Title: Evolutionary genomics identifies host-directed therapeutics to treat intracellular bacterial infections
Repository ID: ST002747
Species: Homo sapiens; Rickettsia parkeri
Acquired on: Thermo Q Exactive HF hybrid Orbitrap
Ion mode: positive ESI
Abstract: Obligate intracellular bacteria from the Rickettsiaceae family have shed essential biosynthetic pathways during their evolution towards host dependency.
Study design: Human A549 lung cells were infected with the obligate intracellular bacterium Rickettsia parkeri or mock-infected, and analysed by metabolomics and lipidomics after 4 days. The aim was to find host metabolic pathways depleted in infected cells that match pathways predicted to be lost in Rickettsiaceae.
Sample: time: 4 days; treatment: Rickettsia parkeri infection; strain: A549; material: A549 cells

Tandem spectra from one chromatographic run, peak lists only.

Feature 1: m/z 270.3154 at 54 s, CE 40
57.0708 ... 4
77.8990 ... 4
130.0577 ... 4
140.0848 ... 4
158.1910 ... 13
270.3156 ... 100

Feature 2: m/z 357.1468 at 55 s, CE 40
90.9777 ... 19
161.9732 ... 11
301.7887 ... 21
357.1470 ... 100

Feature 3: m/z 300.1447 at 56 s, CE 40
93.0583 ... 11
106.0658 ... 49
208.9660 ... 2
282.1350 ... 4
300.1451 ... 100

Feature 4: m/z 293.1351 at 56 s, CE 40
57.0708 ... 100
100.0769 ... 7
101.0609 ... 5
156.1385 ... 69

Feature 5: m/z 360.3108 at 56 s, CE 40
53.0182 ... 45
96.6533 ... 49
103.2020 ... 47
107.4491 ... 39
301.7919 ... 100

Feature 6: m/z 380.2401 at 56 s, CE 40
88.1130 ... 100
146.0148 ... 4
195.1233 ... 4
301.8041 ... 7

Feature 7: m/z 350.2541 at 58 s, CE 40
57.0711 ... 18
67.0554 ... 16
105.0735 ... 81
133.1045 ... 75
135.0835 ... 18
171.1203 ... 100
218.1569 ... 26
272.9111 ... 17
301.7829 ... 26
332.7422 ... 13
350.2549 ... 51

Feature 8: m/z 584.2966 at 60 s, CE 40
85.8784 ... 49
86.0973 ... 43
89.0605 ... 40
146.9821 ... 70
245.2886 ... 40
301.8062 ... 67
516.3042 ... 100

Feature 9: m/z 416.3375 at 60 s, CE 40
56.0083 ... 100
65.9482 ... 83
95.1177 ... 79
170.9422 ... 90
207.0079 ... 78
276.1331 ... 93

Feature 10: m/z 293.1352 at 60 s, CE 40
57.0708 ... 100
65.0033 ... 8
101.0603 ... 21
156.1384 ... 86
156.8793 ... 10
227.8725 ... 11

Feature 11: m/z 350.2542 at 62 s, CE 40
77.0425 ... 15
105.0737 ... 100
107.0530 ... 14
115.0953 ... 17
133.1047 ... 71
135.0840 ... 13
171.1200 ... 84
224.8780 ... 13
224.9092 ... 11
301.7872 ... 26
333.2796 ... 22
350.2534 ... 34

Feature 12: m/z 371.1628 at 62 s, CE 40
55.0549 ... 9
86.8733 ... 10
192.8574 ... 9
225.1152 ... 8
371.1630 ... 100

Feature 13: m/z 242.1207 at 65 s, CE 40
106.0658 ... 68
196.0802 ... 8
204.8476 ... 4
214.0903 ... 7
242.1214 ... 100

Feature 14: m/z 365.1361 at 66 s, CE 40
52.3311 ... 7
53.2042 ... 5
62.5083 ... 7
81.0612 ... 7
108.1591 ... 7
158.4294 ... 6
257.7110 ... 7
365.1376 ... 100

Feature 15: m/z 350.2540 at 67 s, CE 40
56.0507 ... 17
75.0271 ... 14
77.0426 ... 16
105.0738 ... 69
107.0531 ... 21
109.0315 ... 19
115.0941 ... 14
128.0884 ... 11
133.1045 ... 67
143.0890 ... 13
171.1201 ... 100
218.1579 ... 13
301.7780 ... 17
301.8097 ... 13
350.2547 ... 42

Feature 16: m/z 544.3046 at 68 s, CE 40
60.0817 ... 7
86.0973 ... 32
125.0003 ... 20
146.9820 ... 6
184.0738 ... 100
485.2238 ... 3

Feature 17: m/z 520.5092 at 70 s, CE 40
60.0817 ... 5
86.0972 ... 28
104.1076 ... 3
125.0002 ... 19
184.0736 ... 100
264.2691 ... 4
520.5101 ... 5

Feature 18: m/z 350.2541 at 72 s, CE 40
54.0477 ... 13
77.0428 ... 19
105.0737 ... 100
107.0531 ... 24
115.0947 ... 24
133.1045 ... 88
143.0883 ... 17
171.1203 ... 98
172.8953 ... 14
218.1575 ... 25
258.7289 ... 19
301.7848 ... 23
303.9753 ... 16
350.2564 ... 29

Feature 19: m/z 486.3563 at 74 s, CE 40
88.1128 ... 100
301.7871 ... 3

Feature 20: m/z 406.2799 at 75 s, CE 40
67.0855 ... 44
102.1284 ... 41
129.0188 ... 100
259.1560 ... 74
279.2416 ... 44
301.7801 ... 72

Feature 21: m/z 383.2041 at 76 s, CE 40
57.0504 ... 3
64.0646 ... 4
85.9356 ... 4
85.9527 ... 5
108.8494 ... 4
187.8349 ... 4
254.0828 ... 4
281.1333 ... 4
383.2051 ... 100

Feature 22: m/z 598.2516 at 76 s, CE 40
90.9773 ... 18
124.9382 ... 35
128.0666 ... 10
167.9803 ... 28
176.9932 ... 9
184.0743 ... 16
185.9901 ... 11
487.2238 ... 11
509.2014 ... 13
552.2477 ... 27
598.2533 ... 100

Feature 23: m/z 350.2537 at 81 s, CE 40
105.0737 ... 89
105.1023 ... 11
115.0946 ... 12
133.1046 ... 81
143.0893 ... 22
156.1205 ... 23
171.1202 ... 100
218.1588 ... 28
301.7757 ... 18
301.8113 ... 22
350.2547 ... 56

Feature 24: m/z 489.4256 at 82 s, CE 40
69.0710 ... 51
81.0709 ... 35
139.0031 ... 28
151.8634 ... 37
172.9003 ... 31
208.9134 ... 30
294.8762 ... 31
301.7708 ... 57
301.8117 ... 83
319.3008 ... 33
336.3266 ... 73
426.3588 ... 100

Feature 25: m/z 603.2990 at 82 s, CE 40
56.0778 ... 19
57.0709 ... 35
71.0868 ... 23
86.0975 ... 45
121.8423 ... 21
146.9827 ... 84
159.1721 ... 25
168.7952 ... 23
301.7873 ... 28
313.2751 ... 46
360.2389 ... 29
459.2477 ... 31
518.3262 ... 100

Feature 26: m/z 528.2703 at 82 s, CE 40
54.0374 ... 38
81.0706 ... 38
95.0863 ... 37
120.9671 ... 94
157.8625 ... 34
164.0088 ... 77
247.8064 ... 34
301.7758 ... 67
301.8118 ... 68
387.2540 ... 58
485.2259 ... 100
528.2698 ... 74

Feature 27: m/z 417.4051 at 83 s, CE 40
50.9121 ... 42
86.0219 ... 41
113.8499 ... 42
163.1240 ... 52
169.1627 ... 38
301.7858 ... 100
354.3364 ... 81
376.3905 ... 53

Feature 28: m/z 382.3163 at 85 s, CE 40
58.4546 ... 61
59.4446 ... 63
61.4432 ... 56
301.8054 ... 100
327.9018 ... 68

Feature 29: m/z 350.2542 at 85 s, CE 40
75.0270 ... 14
98.9728 ... 12
105.0736 ... 79
109.0328 ... 13
133.1051 ... 67
135.0845 ... 23
143.0889 ... 18
171.1202 ... 100
218.1571 ... 26
263.9457 ... 13
301.7795 ... 16
350.2554 ... 38

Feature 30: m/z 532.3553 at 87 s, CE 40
57.0709 ... 47
67.0554 ... 19
195.1870 ... 20
263.0472 ... 98
301.7744 ... 21
301.8098 ... 24
319.1097 ... 86
372.7291 ... 21
375.1729 ... 100
431.2364 ... 70
487.2968 ... 40
532.3539 ... 37

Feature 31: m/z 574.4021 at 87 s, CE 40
88.1129 ... 100
301.7971 ... 5

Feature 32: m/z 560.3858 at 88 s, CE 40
57.0708 ... 5
74.0973 ... 100

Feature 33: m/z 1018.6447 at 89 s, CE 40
86.0975 ... 7
104.1079 ... 8
125.0003 ... 5
184.0736 ... 20
263.0472 ... 33
301.7815 ... 4
319.1119 ... 12
375.1725 ... 32
431.2365 ... 8
487.3000 ... 17
531.2621 ... 19
532.2657 ... 15
532.3550 ... 100

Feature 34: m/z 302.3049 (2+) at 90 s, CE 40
55.0551 ... 8
57.0708 ... 7
60.0453 ... 100
67.0551 ... 15
69.0708 ... 12
70.0661 ... 4
81.0708 ... 16
83.0862 ... 8
95.0864 ... 15
97.1017 ... 6
106.0659 ... 4
109.1017 ... 8
254.2839 ... 16
266.2845 ... 9
284.2950 ... 97
302.3057 ... 84

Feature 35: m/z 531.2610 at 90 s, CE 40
59.0274 ... 4
59.0304 ... 4
70.0363 ... 2
86.0975 ... 3
183.9766 ... 2
184.0740 ... 7
185.0766 ... 2
186.0781 ... 4
241.2532 ... 2
263.0470 ... 3
301.7835 ... 7
356.2925 ... 3
508.5019 ... 3
531.2609 ... 100

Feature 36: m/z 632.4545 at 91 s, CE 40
59.0613 ... 100
88.1132 ... 11
102.1287 ... 12
167.8404 ... 5
184.0743 ... 14
301.7804 ... 18

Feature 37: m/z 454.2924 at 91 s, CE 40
57.0707 ... 21
62.0610 ... 25
71.0863 ... 13
81.0709 ... 3
83.0863 ... 5
85.1020 ... 9
95.0860 ... 7
98.9848 ... 5
155.0106 ... 6
216.0636 ... 4
239.2370 ... 5
282.2798 ... 12
301.7889 ... 9
313.2741 ... 100
393.2395 ... 10

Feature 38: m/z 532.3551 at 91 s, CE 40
57.0708 ... 53
183.0823 ... 5
183.9012 ... 5
220.7591 ... 6
226.9703 ... 5
263.0468 ... 87
301.7729 ... 6
301.8062 ... 8
319.1096 ... 71
375.1723 ... 99
431.2352 ... 100
452.4170 ... 6
487.2979 ... 92
504.2082 ... 6
532.3544 ... 80

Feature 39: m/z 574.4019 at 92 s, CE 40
88.1129 ... 100
89.1161 ... 30
184.0729 ... 5

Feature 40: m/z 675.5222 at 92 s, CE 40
60.0817 ... 7
88.1129 ... 74
102.1284 ... 100
